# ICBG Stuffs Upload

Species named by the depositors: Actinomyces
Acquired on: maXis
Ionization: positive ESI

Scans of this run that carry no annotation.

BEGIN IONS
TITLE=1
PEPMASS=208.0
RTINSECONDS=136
139.0 100
121.0 70
157.0 62
183.5 49
175.0 41
125.0 40
143.0 38
104.0 38
70.5 34
87.3 32
171.0 32
60.2 31
141.0 31
176.9 29
171.0 28
165.0 27
186.9 23
204.9 23
137.0 16
END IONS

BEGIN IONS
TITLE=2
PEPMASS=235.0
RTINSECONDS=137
235.0 100
198.9 58
216.9 50
208.9 35
157.0 34
168.9 32
186.9 28
195.0 27
200.9 27
198.3 24
151.0 23
192.0 23
194.9 23
173.0 21
195.9 21
159.0 21
195.0 21
159.0 18
176.9 18
210.9 18
212.9 18
162.9 18
134.9 17
139.0 17
192.9 17
144.0 17
143.6 17
147.5 17
END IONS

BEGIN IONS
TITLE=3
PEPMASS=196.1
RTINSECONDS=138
157.0 100
175.0 79
139.0 54
140.9 36
193.0 31
132.8 31
121.0 30
116.9 29
118.8 29
176.9 28
109.1 28
134.9 26
139.9 26
158.0 24
129.0 22
133.8 22
109.1 21
139.2 21
153.0 21
173.0 20
135.1 19
139.1 19
120.4 19
159.0 19
177.1 16
139.9 14
175.9 14
175.4 12
END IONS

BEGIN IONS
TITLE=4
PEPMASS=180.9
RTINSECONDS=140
153.0 100
73.4 44
113.0 43
134.9 43
134.0 41
155.0 40
138.0 38
103.0 35
143.0 33
116.0 32
102.0 31
116.9 30
122.9 29
141.0 29
148.9 29
98.0 28
105.1 27
70.9 21
162.0 18
118.5 17
134.1 15
164.0 15
171.3 12
133.3 11
END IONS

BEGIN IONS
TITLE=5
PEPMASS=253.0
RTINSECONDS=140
234.9 100
216.9 61
198.9 47
200.9 22
252.9 22
236.9 21
235.9 19
208.9 16
128.8 16
198.9 16
238.9 16
135.5 15
201.9 15
180.5 15
198.0 15
230.9 15
165.2 14
217.0 14
104.5 13
183.5 13
168.9 13
217.9 12
236.0 12
74.0 12
227.0 12
121.0 11
199.9 11
221.9 11
END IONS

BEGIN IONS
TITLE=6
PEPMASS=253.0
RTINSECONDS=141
198.9 100
235.0 99
216.9 36
200.9 30
180.9 29
199.9 27
236.9 27
164.9 24
253.0 24
217.9 24
124.3 23
160.4 22
154.7 22
158.9 21
208.9 20
145.6 19
185.9 19
45.6 19
179.9 19
138.5 18
232.9 18
139.0 18
63.4 18
218.9 18
141.0 17
146.0 17
177.0 17
185.9 17
END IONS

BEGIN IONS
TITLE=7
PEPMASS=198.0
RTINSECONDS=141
157.0 100
139.0 54
175.0 43
141.0 37
134.9 36
177.0 34
179.1 32
158.0 27
113.9 25
95.8 24
121.0 24
125.1 22
138.0 22
147.0 22
138.9 19
159.0 19
123.0 19
132.9 19
176.0 19
69.1 19
168.9 18
52.6 18
175.9 18
177.3 17
95.0 16
109.0 16
118.1 16
176.0 16
END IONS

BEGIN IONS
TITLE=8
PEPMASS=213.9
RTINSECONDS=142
107.0 100
134.0 71
116.0 55
125.0 46
121.0 45
143.0 31
175.0 29
126.0 29
144.0 28
151.0 28
135.0 27
147.0 27
134.9 26
185.1 26
173.0 26
89.0 25
201.5 25
106.8 25
136.9 24
153.0 24
179.0 23
187.0 23
129.0 21
137.1 21
164.0 21
180.0 21
157.0 20
169.0 20
END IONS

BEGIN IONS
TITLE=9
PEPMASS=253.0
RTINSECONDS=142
235.0 100
198.9 98
216.9 37
180.9 24
208.9 24
181.9 17
217.9 17
218.9 17
236.9 17
176.9 12
250.9 12
225.0 11
50.6 11
155.0 11
184.9 11
121.0 11
136.0 11
199.9 10
253.0 10
234.4 10
160.9 10
140.0 9
191.9 9
190.9 9
200.9 9
236.0 9
186.0 9
236.9 9
END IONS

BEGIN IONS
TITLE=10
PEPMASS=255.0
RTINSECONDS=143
235.0 100
216.9 78
198.9 72
253.0 30
180.9 27
200.7 27
48.4 27
59.1 25
195.9 24
146.6 23
176.9 23
231.4 23
230.9 22
236.9 21
136.7 21
90.7 20
240.4 20
180.9 20
121.6 19
199.9 19
237.1 19
139.0 18
183.9 18
200.9 18
201.9 18
203.9 18
207.8 18
231.9 18
END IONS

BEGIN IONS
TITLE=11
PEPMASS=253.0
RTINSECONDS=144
198.9 100
234.9 89
216.9 29
199.9 26
253.0 22
52.2 18
145.1 17
217.9 17
156.4 16
200.9 16
151.5 15
236.0 15
221.9 15
155.0 14
237.0 14
189.1 14
70.9 13
156.7 13
201.4 13
174.9 13
175.9 13
168.9 13
182.9 13
175.7 12
65.0 12
124.3 12
76.6 12
130.9 12
END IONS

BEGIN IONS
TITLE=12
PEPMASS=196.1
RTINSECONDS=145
175.0 100
157.0 79
139.0 52
118.9 27
134.9 26
100.1 25
83.4 24
140.9 23
127.9 22
134.0 22
173.0 22
117.0 21
160.9 21
174.9 20
175.0 20
176.0 20
171.0 20
116.9 19
80.6 19
120.1 19
123.0 19
136.1 19
107.1 18
169.1 18
48.3 18
121.0 18
168.9 18
71.0 17
END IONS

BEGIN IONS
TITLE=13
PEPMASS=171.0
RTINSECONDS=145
134.9 100
136.9 59
116.9 57
143.0 55
125.0 41
107.0 38
116.0 36
135.9 35
107.5 34
117.9 34
54.0 27
47.9 26
118.7 24
134.7 24
171.0 23
90.7 22
153.0 22
END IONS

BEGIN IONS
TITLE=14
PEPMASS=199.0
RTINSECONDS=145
157.0 100
175.0 77
139.0 66
141.0 36
116.9 32
121.0 28
167.0 28
134.9 27
87.8 19
156.1 18
114.0 17
116.0 17
107.0 16
174.9 16
178.0 15
90.7 15
121.5 15
159.0 15
104.9 14
101.0 14
107.0 14
193.0 14
79.0 13
158.0 13
75.7 13
77.3 13
123.0 13
139.9 13
END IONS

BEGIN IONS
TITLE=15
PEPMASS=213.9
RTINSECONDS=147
134.0 100
125.0 47
143.0 42
126.0 34
132.9 33
167.0 27
107.5 26
200.9 25
89.0 24
107.5 23
138.4 23
166.9 22
135.0 21
158.0 21
194.9 21
157.0 20
76.9 20
98.5 20
116.5 19
127.2 19
173.0 19
146.9 18
80.1 17
198.0 16
105.0 15
142.8 15
157.0 15
187.2 15
END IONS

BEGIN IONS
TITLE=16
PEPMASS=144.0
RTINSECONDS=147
116.0 100
98.0 55
89.0 49
99.0 49
125.0 41
134.0 40
89.5 37
116.9 31
117.0 19
118.6 9
134.4 8
64.1 4
END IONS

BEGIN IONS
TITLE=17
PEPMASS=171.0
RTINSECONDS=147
134.9 100
153.0 81
116.9 80
135.0 43
96.6 42
124.0 37
134.5 37
171.0 24
143.0 17
98.0 11
END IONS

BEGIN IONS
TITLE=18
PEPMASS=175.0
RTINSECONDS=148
175.0 100
157.0 87
134.9 49
139.0 44
48.7 36
148.9 33
139.6 33
141.0 32
153.0 30
121.0 27
98.0 26
138.8 26
159.0 25
134.0 25
171.0 25
143.0 24
102.9 22
131.1 22
76.4 21
103.8 20
116.9 20
125.0 20
55.6 19
123.0 19
50.6 17
104.9 17
69.3 16
112.5 9
END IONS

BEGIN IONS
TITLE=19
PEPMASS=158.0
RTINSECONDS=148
134.0 100
116.0 62
107.0 35
117.0 35
125.0 33
129.0 33
143.0 33
76.2 29
109.0 29
89.0 26
146.9 26
119.3 24
120.9 23
100.0 22
134.5 21
117.9 21
134.9 21
116.9 19
98.0 10
134.4 10
145.5 8
144.0 6
145.5 4
END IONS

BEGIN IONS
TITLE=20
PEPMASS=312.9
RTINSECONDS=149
294.9 100
258.9 60
276.9 54
278.9 54
239.9 49
252.9 45
221.9 40
290.9 40
162.9 38
290.9 38
153.0 37
52.6 36
113.1 36
127.4 36
237.9 36
286.9 36
185.9 35
230.9 35
273.9 35
186.9 33
108.0 33
292.4 33
312.9 33
217.9 31
201.9 30
214.9 30
259.9 30
194.9 30
END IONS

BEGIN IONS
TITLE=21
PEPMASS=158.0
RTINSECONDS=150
134.0 100
125.0 58
98.0 53
143.0 51
134.9 41
107.0 38
143.5 38
142.9 32
116.0 31
147.9 29
95.5 29
117.0 29
154.0 28
89.0 27
103.9 26
58.3 25
107.5 25
116.9 22
54.1 21
116.5 21
136.8 20
112.2 15
134.3 15
120.9 13
103.0 12
119.6 7
144.5 7
135.5 6
END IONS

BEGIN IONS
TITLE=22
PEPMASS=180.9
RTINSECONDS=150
134.9 100
121.0 66
101.0 64
100.9 63
117.0 58
138.0 54
171.0 53
143.6 47
98.0 43
153.0 42
136.9 33
END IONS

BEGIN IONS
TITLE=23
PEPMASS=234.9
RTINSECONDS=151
235.0 100
198.9 96
216.9 96
201.0 84
191.9 52
101.8 49
52.7 48
137.0 48
200.9 48
168.9 46
107.7 45
166.9 45
113.0 44
134.0 44
138.0 44
217.9 44
177.0 43
182.9 43
150.9 42
73.4 41
157.0 41
180.9 41
183.0 39
199.5 39
208.9 38
196.9 38
131.0 36
151.0 36
END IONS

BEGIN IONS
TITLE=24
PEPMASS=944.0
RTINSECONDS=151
944.0 100
402.3 47
561.7 36
657.9 35
944.2 34
684.8 32
833.5 32
792.1 29
781.9 25
454.9 22
652.8 22
678.0 17
827.6 17
756.7 10
54.4 4
139.8 4
END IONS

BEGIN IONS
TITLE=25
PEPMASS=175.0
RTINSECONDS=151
139.0 100
175.0 60
157.0 51
84.4 39
116.0 37
45.8 33
134.0 33
76.7 32
107.5 32
141.0 32
156.0 32
104.9 28
135.8 28
134.9 28
142.8 28
120.9 27
160.6 27
64.1 27
142.1 27
159.0 27
122.0 26
108.2 25
105.0 24
118.9 22
150.0 22
153.0 22
159.0 22
111.3 22
END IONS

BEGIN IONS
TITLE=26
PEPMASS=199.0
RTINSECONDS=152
175.0 100
139.0 65
157.0 52
141.0 31
123.0 26
123.8 24
171.0 24
177.0 24
170.9 23
138.5 23
77.5 22
107.6 22
67.6 22
120.9 21
153.0 21
175.0 21
107.0 20
128.9 20
185.0 19
180.1 19
78.0 18
159.0 18
77.0 18
144.9 17
116.9 17
123.0 17
155.0 17
74.1 16
END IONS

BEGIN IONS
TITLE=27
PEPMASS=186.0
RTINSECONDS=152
125.0 100
107.0 46
134.0 40
116.9 37
107.5 29
98.0 24
143.0 22
174.0 22
137.0 22
144.0 22
116.0 21
85.5 18
125.5 18
89.0 18
136.0 18
108.5 17
153.0 17
115.0 16
123.0 16
137.0 16
89.9 16
100.9 16
136.5 16
52.3 15
75.0 15
141.0 15
125.1 15
99.0 15
END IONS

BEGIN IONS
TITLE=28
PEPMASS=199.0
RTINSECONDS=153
157.0 100
134.9 77
175.0 62
176.0 41
159.0 40
121.0 27
108.5 25
177.0 24
122.9 23
127.2 23
144.9 23
45.0 22
181.7 22
48.8 22
79.1 21
140.9 21
141.5 21
195.0 21
120.9 20
154.0 19
69.2 19
152.9 19
157.3 18
95.1 18
107.0 18
82.0 17
139.0 17
176.2 17
END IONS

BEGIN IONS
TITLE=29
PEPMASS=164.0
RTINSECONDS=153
143.0 100
134.0 62
116.0 61
125.0 35
89.0 34
107.0 34
84.9 31
98.0 31
144.0 29
136.0 27
116.9 26
157.2 25
49.0 25
125.5 25
135.0 23
164.0 23
106.1 22
127.9 21
120.9 21
153.0 19
155.3 16
54.0 12
143.7 11
117.0 10
69.9 10
146.6 9
116.7 8
137.0 6
END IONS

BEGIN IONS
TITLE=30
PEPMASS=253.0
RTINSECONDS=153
235.0 100
216.9 45
198.9 35
237.0 25
183.9 21
200.9 18
222.4 17
84.7 16
155.0 15
64.9 14
144.0 14
180.9 14
111.3 13
192.4 13
231.0 13
126.9 13
146.0 13
208.9 13
231.4 13
117.2 13
156.0 13
70.7 12
191.9 12
217.9 12
56.8 12
173.9 12
157.0 12
212.4 12
END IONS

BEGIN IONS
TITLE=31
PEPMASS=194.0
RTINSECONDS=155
116.9 100
163.0 38
175.1 34
141.0 33
153.0 32
80.0 31
139.0 29
121.0 28
186.9 28
64.0 26
166.9 26
159.0 25
171.5 20
134.9 12
129.0 9
86.0 4
END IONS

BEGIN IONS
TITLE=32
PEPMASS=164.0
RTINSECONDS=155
125.0 100
143.0 68
129.0 35
107.0 34
116.0 33
121.0 32
135.0 31
98.0 29
134.0 28
89.0 27
123.0 24
136.0 24
116.9 24
134.9 23
153.0 22
154.0 21
140.0 18
134.1 15
155.0 10
134.0 9
116.6 8
144.0 7
145.9 5
134.9 5
END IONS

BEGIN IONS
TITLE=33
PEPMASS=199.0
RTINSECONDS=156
139.0 100
175.0 75
78.5 41
157.0 40
129.0 38
151.9 37
159.0 37
193.0 36
160.9 35
117.9 30
140.9 30
134.9 30
199.1 30
122.9 29
150.7 29
139.9 28
108.9 27
129.0 27
186.9 27
98.0 27
83.3 26
107.0 26
176.0 26
156.0 24
116.9 22
158.0 22
46.3 21
89.0 21
END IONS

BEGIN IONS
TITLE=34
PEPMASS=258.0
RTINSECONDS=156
253.0 100
234.9 72
136.9 61
95.7 58
208.9 58
118.8 56
253.9 55
198.9 53
249.0 48
80.1 44
194.9 44
195.1 42
238.9 42
183.3 42
199.0 42
255.0 42
104.6 41
140.9 41
256.0 41
167.0 39
235.9 39
248.9 39
237.9 38
139.0 37
218.9 37
82.2 36
200.9 36
199.9 35
END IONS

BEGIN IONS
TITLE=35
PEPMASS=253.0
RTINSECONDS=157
234.9 100
198.9 45
216.9 33
218.9 25
180.9 24
209.9 21
164.0 19
155.0 19
112.2 17
253.0 17
83.7 17
217.9 16
163.5 15
192.4 15
55.6 15
95.8 14
159.5 14
172.9 14
183.9 14
233.2 14
236.9 14
61.8 14
168.9 13
176.9 13
200.9 13
212.9 13
219.9 13
45.2 13
END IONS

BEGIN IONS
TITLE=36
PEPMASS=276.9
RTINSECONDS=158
235.0 100
198.9 51
215.2 36
170.9 34
215.4 30
141.4 28
218.9 28
180.9 28
157.5 27
204.0 26
212.9 26
162.9 24
165.0 24
116.9 24
173.1 24
183.9 24
165.9 22
215.4 22
253.0 22
67.4 21
117.9 21
205.9 20
216.9 20
75.9 18
126.3 17
199.9 17
194.9 16
51.0 15
END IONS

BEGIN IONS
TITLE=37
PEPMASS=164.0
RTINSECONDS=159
116.0 100
134.0 98
107.0 83
137.0 55
134.5 54
116.5 50
89.0 45
135.0 45
118.0 44
145.9 44
98.0 42
87.7 41
125.0 41
107.0 40
153.9 40
143.0 39
154.9 39
152.9 36
164.0 36
132.6 34
157.0 34
126.0 34
134.9 31
136.0 26
139.0 25
134.1 24
121.0 23
145.4 17
END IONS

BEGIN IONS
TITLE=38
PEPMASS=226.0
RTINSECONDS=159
175.0 100
209.4 63
137.4 62
208.0 61
80.0 54
159.0 54
169.9 54
139.0 53
185.0 53
153.4 52
182.9 52
121.0 50
95.1 48
117.0 48
126.5 45
176.9 42
179.0 42
81.6 40
151.9 40
100.1 39
214.4 38
144.0 38
178.9 38
157.0 37
177.0 36
150.0 35
173.9 34
119.0 33
END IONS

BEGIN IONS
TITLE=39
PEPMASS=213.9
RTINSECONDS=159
134.0 100
175.0 45
121.0 42
164.0 40
134.9 37
130.9 34
89.0 33
135.5 32
72.4 31
125.0 31
145.9 31
173.0 31
67.6 31
134.5 30
59.0 30
91.0 30
164.5 30
136.9 29
117.0 29
126.0 29
136.0 29
125.0 28
135.0 28
141.1 28
107.0 28
155.0 26
98.0 26
153.0 25
END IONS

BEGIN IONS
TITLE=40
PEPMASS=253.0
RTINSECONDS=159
235.0 100
253.0 46
216.9 37
198.9 30
218.9 22
208.9 19
180.9 15
168.9 15
196.2 15
62.3 13
175.0 12
195.9 12
116.0 12
199.9 12
139.0 11
209.9 11
178.9 11
185.9 11
221.9 11
237.0 11
150.9 10
182.9 10
102.5 10
183.9 10
220.9 10
236.0 10
250.7 10
176.9 10
END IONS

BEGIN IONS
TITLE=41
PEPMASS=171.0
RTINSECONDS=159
134.9 100
98.0 99
153.0 80
134.0 59
143.0 58
99.0 56
116.9 50
146.0 46
48.6 43
80.2 40
106.8 39
133.1 39
155.0 38
128.0 37
171.0 37
155.0 35
137.0 33
55.0 32
153.9 28
160.9 28
89.0 26
151.1 18
END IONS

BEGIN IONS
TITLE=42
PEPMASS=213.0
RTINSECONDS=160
125.0 100
134.0 78
98.0 48
143.0 46
144.0 45
116.0 41
89.0 34
135.0 32
182.5 29
46.2 28
128.0 28
145.0 28
176.5 28
134.9 27
137.9 26
155.0 26
98.5 25
100.4 25
107.0 25
107.5 25
83.3 24
139.0 24
59.2 23
126.5 22
151.0 22
132.9 21
152.9 21
201.9 21
END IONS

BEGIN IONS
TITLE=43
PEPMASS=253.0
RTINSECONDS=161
198.9 100
234.9 95
216.9 57
252.9 53
181.9 33
200.9 31
199.0 30
155.0 29
243.0 26
98.0 26
168.4 25
192.1 25
69.2 25
217.9 25
151.9 24
175.0 24
181.0 23
136.9 23
180.9 23
98.7 22
145.4 22
131.3 22
223.4 21
236.9 21
45.2 20
236.0 20
80.9 20
235.9 20
END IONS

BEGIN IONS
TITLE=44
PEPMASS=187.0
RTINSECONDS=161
127.0 100
134.0 80
139.0 49
112.1 45
127.6 45
143.5 42
174.0 41
98.0 39
116.0 38
186.9 37
105.0 36
108.0 36
125.5 36
134.9 36
134.1 36
178.9 36
128.9 30
155.0 29
125.0 27
107.0 26
125.4 24
168.9 23
128.6 22
130.0 22
141.0 22
149.8 21
102.4 11
105.7 4
END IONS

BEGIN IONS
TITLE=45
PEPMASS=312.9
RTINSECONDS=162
294.9 100
276.9 98
258.9 86
267.2 51
249.2 49
245.9 44
224.9 42
243.9 40
72.4 39
239.9 39
312.9 38
229.4 36
295.9 36
228.9 35
59.3 34
260.9 34
286.9 34
137.0 33
246.9 33
134.1 32
175.1 32
257.8 32
269.9 31
259.9 30
53.4 30
187.9 30
274.9 30
245.7 28
END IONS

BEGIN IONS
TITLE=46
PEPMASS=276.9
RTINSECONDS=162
216.9 100
134.9 81
83.5 69
222.9 69
233.9 60
230.9 55
198.9 54
235.0 54
208.9 50
116.9 49
235.9 49
59.0 48
240.0 48
253.4 48
114.7 47
153.0 47
194.9 47
201.0 46
225.9 46
199.0 45
236.9 45
260.1 44
201.9 43
218.9 40
180.9 39
130.0 38
218.9 35
180.9 33
END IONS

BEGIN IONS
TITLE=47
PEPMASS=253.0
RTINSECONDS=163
234.9 100
216.9 99
198.9 95
180.9 40
235.9 37
199.9 29
237.0 26
208.9 22
253.0 21
250.4 17
164.0 17
114.5 16
127.0 16
230.9 16
168.9 15
181.9 15
194.9 15
232.9 15
173.0 15
49.8 14
126.7 14
176.9 14
217.9 14
158.0 14
184.9 14
199.4 14
238.9 14
139.0 13
END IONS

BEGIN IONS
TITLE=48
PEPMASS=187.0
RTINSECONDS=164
134.0 100
176.0 47
134.9 46
165.5 39
99.5 38
129.0 38
125.5 35
91.0 34
153.0 34
88.9 34
107.0 34
107.5 34
175.0 33
162.0 32
116.5 31
116.0 29
69.5 29
136.0 29
185.0 28
120.9 27
98.0 27
139.0 27
144.0 26
123.0 25
128.9 24
136.1 24
107.8 24
108.1 23
END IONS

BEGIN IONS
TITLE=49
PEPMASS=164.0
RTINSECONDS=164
107.0 100
126.0 66
135.0 65
134.0 61
125.5 59
124.0 55
125.0 54
116.9 50
139.0 47
117.9 45
120.9 36
116.0 34
137.5 34
134.9 29
133.5 21
98.0 18
154.5 17
143.7 5
END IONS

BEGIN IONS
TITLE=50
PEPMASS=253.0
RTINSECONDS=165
234.9 100
216.9 92
198.9 56
200.9 36
236.0 24
237.0 24
253.0 24
218.9 21
230.9 21
67.2 20
138.2 18
136.9 18
207.6 18
147.0 18
201.0 15
213.9 15
242.9 15
63.5 15
180.5 15
199.9 15
180.9 15
72.5 14
217.9 14
141.0 14
158.9 14
195.4 14
160.9 14
196.9 14
END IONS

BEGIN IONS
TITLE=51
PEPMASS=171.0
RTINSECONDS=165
116.9 100
134.9 95
66.1 35
134.0 30
153.0 30
62.8 29
125.0 29
126.0 28
126.5 27
155.0 27
127.9 24
130.0 21
171.0 20
76.3 18
135.8 14
119.0 9
116.0 8
151.1 6
END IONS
